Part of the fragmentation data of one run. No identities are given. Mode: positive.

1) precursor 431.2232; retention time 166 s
strong: 84.0792 110.0711 112.0883 113.0738 114.0902 129.1012 136.0776 141.0996 147.1113 153.1047 159.1105 167.1191 175.0830 186.1226 187.1437 195.1112 200.1050 201.0917 201.1232 203.1040 219.0720 243.1394 274.1604 275.1660 276.1441 288.1526 303.1321 311.1760 318.7749 319.1335 324.1781 346.1892 371.1564 380.2467 422.0674 429.1331

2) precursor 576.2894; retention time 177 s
strong: 84.0787 86.0994 110.0702 147.1154 153.0703 167.1141 174.1086 187.1084 199.1038 205.1202 234.1431 296.1233 320.1750 321.1753 323.1733 335.1741 348.1680 349.1608 349.1822 366.1719 369.2098 371.1654 378.7392 380.6953 390.2059 402.7101 411.6737 440.2193 456.2446 469.7629 471.1531 471.2416 500.2742 504.0070 542.7552 576.2921

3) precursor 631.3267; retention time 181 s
strong: 129.1022 131.0866 203.1037 221.0891 230.1566 244.1307 255.0478 312.1777 312.7032 337.1469 354.6920 380.2278 401.2261 409.2277 409.7251 418.7213 452.5537 457.7743 458.2569 487.2496 497.2332 500.7409 504.2344 504.9091 505.2392 516.9321 525.2769 526.3014 527.2975 531.2529 536.6039 536.9235 537.6036 558.7650 623.3511 624.3611

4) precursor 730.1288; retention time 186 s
strong: 127.0837 136.0719 147.0751 155.0835 173.1299 187.1111 219.1396 224.1357 227.1007 244.1299 270.1801 298.1928 331.1615 413.2318 421.7367 440.1774 449.1770 459.1916 467.2303 479.2386 498.2255 501.3639 504.2388 508.1835 518.2481 560.7826 561.2848 595.2067 617.2746 629.1844 678.3241 678.8264 699.8639 713.8477 716.3727 726.2599

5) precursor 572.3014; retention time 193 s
strong: 86.0939 129.1065 133.0681 160.1221 181.1289 183.1502 185.0943 185.1316 187.1521 203.1032 212.1489 215.1328 229.1534 231.0955 245.1026 313.1868 350.1719 367.6609 387.1837 408.0240 416.1947 442.2318 456.2172 457.2120 457.2723 458.4297 464.7210 465.2234 472.7450 497.5927 507.2654 507.7675 525.2731 531.7438 543.2816 569.3690

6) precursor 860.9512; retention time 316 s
strong: 110.0709 187.1497 188.1023 211.1107 216.0975 267.1342 310.2302 317.2013 357.6935 363.1728 364.1551 381.1806 382.1838 412.2266 450.2101 494.2571 495.2667 543.3159 549.5610 555.1625 557.7838 558.7701 604.8209 605.8145 607.3499 613.8157 654.8203 656.9788 670.8843 680.9157 701.8958 727.9275 769.4290 777.9351 778.4319 812.4888

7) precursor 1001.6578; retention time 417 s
strong: 522.3547 523.3593 524.3573 | weak: 101.0718 104.1087 104.1262 120.0846 136.0790 138.0563 184.0706 201.1314 235.1130 264.2761 283.1237 284.1320 304.0745 335.2192 343.2014 366.1607 439.2650 480.3394 483.2772 499.2214 522.4398 524.2593 544.3391 545.3367 553.8006 561.8334 658.2501 733.7261 756.5606 757.5518 870.4781 938.5418 954.6509

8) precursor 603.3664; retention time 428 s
strong: 89.0628 138.0595 151.1141 181.0834 293.2072 293.2533 312.1671 333.0427 333.1476 333.1859 334.1488 335.1329 341.3063 342.3119 363.2415 389.2957 544.3498 | weak: 119.0847 132.0786 133.1132 172.0714 247.1358 263.2075 294.1326 295.2314 321.1968 322.2129 335.2143 335.2592 335.2847 364.2917 371.1874 427.1798 463.0723 505.3380 520.6045

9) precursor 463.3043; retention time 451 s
strong: 294.3150 312.3233 463.3029 | weak: 84.0824 118.0847 123.0479 131.0481 136.0535 140.0688 142.0659 156.0906 157.1055 179.1227 186.0884 199.0977 200.0813 223.1128 235.1720 254.2869 261.1511 265.1462 271.1387 292.3031 299.6987 332.1293 336.1445 337.1631 339.1725 351.2567 377.1881 392.2205 392.2785 402.2547 419.2306 423.8055 449.7088

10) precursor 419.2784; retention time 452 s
strong: 95.0955 98.9823 105.0675 109.0639 121.1151 123.1207 149.0249 159.0800 171.0642 184.0771 187.1141 206.1524 229.1539 261.0353 265.2174 280.0251 295.2042 305.2544 321.2469 361.2668 375.2737 377.1475 419.2777 | weak: 109.1013 111.1204 112.0443 136.1254 151.1142 177.0880 210.9636 235.1598 263.2399 269.2305 294.2794 328.1599 371.2757

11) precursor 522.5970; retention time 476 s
strong: 85.1027 86.0940 91.0550 102.0776 104.1101 106.0643 133.0927 161.1250 181.1263 184.0750 189.0907 194.0513 245.1494 251.1931 253.1661 257.1128 267.1894 270.2770 270.3211 271.2795 291.2278 317.1734 327.2072 347.2522 423.8302 459.3458 479.3179 479.3527 480.3978 522.5953 | weak: 183.2191 186.7988 258.2871 307.1923 324.0069 411.2025

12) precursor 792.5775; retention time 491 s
strong: 184.0741 185.0782 605.5500 606.5538 | weak: 83.0864 88.0395 97.0997 123.1175 156.1798 162.9212 179.1783 186.0773 259.8064 265.2518 267.2729 340.2908 341.3128 342.3088 352.2854 353.2902 395.2363 508.3315 603.5317 604.5355 604.7697 607.5604 608.5617 609.5324 653.5485 654.5571 684.6656 733.5070 734.5680 788.6266 789.6096 792.5872

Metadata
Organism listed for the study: Pseudomonas aeruginosa group
Acquired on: maXis
Material: sputum (uncultured)
Health: cystic fibrosis
Study: WinCF pH Experiments
Tags: cystic fibrosis
Accession: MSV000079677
